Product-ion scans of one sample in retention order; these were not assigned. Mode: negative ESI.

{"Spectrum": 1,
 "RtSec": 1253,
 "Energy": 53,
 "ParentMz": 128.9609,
 "mz_values": [84.943, 66.297, 60.186, 56.971, 50.853],
 "intensity_values": [100, 86, 88, 74, 68]}

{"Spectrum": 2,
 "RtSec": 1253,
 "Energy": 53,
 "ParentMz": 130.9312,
 "mz_values": [89.741, 85.066, 72.911, 63.098, 54.423, 53.449],
 "intensity_values": [51, 100, 51, 51, 47, 48]}

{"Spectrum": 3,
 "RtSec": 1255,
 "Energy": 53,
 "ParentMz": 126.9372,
 "mz_values": [118.031, 104.018, 91.977, 86.050, 82.946, 58.020, 55.918],
 "intensity_values": [58, 50, 56, 51, 100, 50, 43]}

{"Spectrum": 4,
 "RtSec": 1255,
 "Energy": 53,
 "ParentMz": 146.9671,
 "mz_values": [128.980, 118.968, 102.950, 89.025, 87.926, 78.927, 61.988, 60.915, 58.959],
 "intensity_values": [3, 4, 3, 5, 5, 3, 100, 3, 4]}

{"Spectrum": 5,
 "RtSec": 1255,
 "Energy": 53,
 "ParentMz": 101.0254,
 "mz_values": [101.026, 78.500, 59.616],
 "intensity_values": [100, 85, 62]}

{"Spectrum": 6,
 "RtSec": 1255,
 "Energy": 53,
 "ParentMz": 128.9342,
 "mz_values": [124.487, 123.377, 117.681, 111.264, 86.015, 84.944, 79.815, 62.868, 56.398, 54.742, 51.260],
 "intensity_values": [43, 42, 40, 42, 39, 100, 37, 39, 31, 32, 36]}

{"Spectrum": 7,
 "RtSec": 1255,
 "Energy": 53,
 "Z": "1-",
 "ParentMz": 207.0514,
 "mz_values": [176.923, 161.047, 145.916, 142.917, 137.889, 133.870],
 "intensity_values": [97, 100, 91, 81, 87, 91]}

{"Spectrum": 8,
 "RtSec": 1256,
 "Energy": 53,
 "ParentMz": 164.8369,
 "mz_values": [164.837, 153.853, 143.827, 85.532, 81.378, 75.735, 54.553],
 "intensity_values": [100, 40, 45, 42, 43, 42, 34]}

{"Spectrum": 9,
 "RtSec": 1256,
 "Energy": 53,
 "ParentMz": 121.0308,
 "mz_values": [121.031, 96.166],
 "intensity_values": [100, 22]}

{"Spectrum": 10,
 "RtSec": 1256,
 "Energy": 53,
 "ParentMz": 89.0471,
 "mz_values": [87.009, 71.014],
 "intensity_values": [55, 100]}

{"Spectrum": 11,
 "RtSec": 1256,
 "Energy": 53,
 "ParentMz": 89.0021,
 "mz_values": [87.009, 71.014],
 "intensity_values": [51, 100]}

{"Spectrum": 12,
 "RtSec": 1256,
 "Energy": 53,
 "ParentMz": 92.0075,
 "mz_values": [90.227, 90.020, 86.115, 53.178, 51.638],
 "intensity_values": [87, 90, 93, 100, 85]}

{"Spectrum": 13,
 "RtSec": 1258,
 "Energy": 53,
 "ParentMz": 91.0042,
 "mz_values": [55.908],
 "intensity_values": [100]}

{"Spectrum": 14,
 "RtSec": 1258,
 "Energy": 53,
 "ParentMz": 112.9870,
 "mz_values": [107.556, 85.054, 84.174, 68.996, 53.352, 52.884, 51.631],
 "intensity_values": [10, 10, 10, 100, 9, 8, 8]}

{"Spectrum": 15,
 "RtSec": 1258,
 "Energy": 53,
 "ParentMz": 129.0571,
 "mz_values": [85.822, 84.944, 68.009, 52.390],
 "intensity_values": [32, 100, 31, 31]}

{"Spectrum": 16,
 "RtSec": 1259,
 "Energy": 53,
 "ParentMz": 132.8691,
 "mz_values": [132.869, 106.777, 95.485],
 "intensity_values": [100, 14, 14]}

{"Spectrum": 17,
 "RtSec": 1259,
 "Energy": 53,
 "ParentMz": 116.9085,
 "mz_values": [99.927, 73.030, 54.035],
 "intensity_values": [100, 33, 28]}

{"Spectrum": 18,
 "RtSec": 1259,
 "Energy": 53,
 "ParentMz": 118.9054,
 "mz_values": [70.399],
 "intensity_values": [100]}

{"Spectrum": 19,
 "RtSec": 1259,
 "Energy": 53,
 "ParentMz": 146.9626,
 "mz_values": [110.919, 102.950, 102.037, 89.025, 87.926, 61.988],
 "intensity_values": [4, 6, 3, 6, 5, 100]}

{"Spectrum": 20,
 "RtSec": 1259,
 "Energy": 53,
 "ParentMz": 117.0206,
 "mz_values": [99.927, 73.030, 71.050],
 "intensity_values": [100, 41, 44]}

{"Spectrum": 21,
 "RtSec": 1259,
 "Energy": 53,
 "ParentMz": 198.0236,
 "mz_values": [179.297, 159.533, 90.408, 63.962, 62.854, 53.138, 51.881],
 "intensity_values": [53, 50, 51, 100, 45, 44, 44]}

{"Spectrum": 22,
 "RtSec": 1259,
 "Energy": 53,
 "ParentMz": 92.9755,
 "mz_values": [91.023, 90.369, 84.315, 64.041],
 "intensity_values": [92, 100, 100, 99]}

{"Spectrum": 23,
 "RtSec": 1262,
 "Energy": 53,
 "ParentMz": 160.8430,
 "mz_values": [160.843, 144.029, 119.857, 111.947, 91.976, 83.905, 73.030, 53.067],
 "intensity_values": [100, 13, 12, 15, 15, 12, 18, 11]}

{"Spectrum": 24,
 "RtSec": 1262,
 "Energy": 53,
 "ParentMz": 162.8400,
 "mz_values": [162.840, 139.449, 133.752, 73.505, 66.970, 54.431, 51.487, 50.343],
 "intensity_values": [100, 25, 23, 27, 23, 20, 19, 20]}

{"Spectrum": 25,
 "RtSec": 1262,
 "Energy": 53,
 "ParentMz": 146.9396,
 "mz_values": [135.070, 127.844, 118.968, 90.972, 89.025, 85.905, 61.988],
 "intensity_values": [4, 4, 5, 4, 6, 4, 100]}

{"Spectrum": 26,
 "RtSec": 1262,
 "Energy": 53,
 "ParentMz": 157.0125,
 "mz_values": [132.642, 110.389, 93.706, 89.025, 85.721, 72.011, 69.975, 59.878],
 "intensity_values": [20, 18, 20, 100, 19, 19, 17, 17]}

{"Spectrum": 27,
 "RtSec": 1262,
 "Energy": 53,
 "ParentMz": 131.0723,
 "mz_values": [131.073, 114.090, 109.118, 85.066],
 "intensity_values": [53, 41, 36, 100]}

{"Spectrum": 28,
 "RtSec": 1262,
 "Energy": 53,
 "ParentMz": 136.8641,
 "mz_values": [136.864, 131.456, 125.676, 112.218, 96.203, 93.035, 58.184],
 "intensity_values": [55, 22, 21, 18, 18, 100, 18]}

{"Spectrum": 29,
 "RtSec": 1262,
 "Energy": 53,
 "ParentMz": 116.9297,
 "mz_values": [116.930, 99.927, 99.074, 91.973],
 "intensity_values": [60, 100, 42, 38]}

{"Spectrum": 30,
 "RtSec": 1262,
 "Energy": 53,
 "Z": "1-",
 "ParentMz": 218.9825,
 "mz_values": [142.967, 112.939, 89.025, 55.032],
 "intensity_values": [100, 62, 95, 53]}

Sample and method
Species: Rattus norvegicus
MS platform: Thermo Q Exactive Orbitrap
Run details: time: 3 weeks treatment; material: serum; treatment: fluoxetine; health: control (group housed); dose: 15 mg/kg/day; chromatography: HILIC; SeQuant ZIC-HILIC (150 x 2.1mm,5um)
Study: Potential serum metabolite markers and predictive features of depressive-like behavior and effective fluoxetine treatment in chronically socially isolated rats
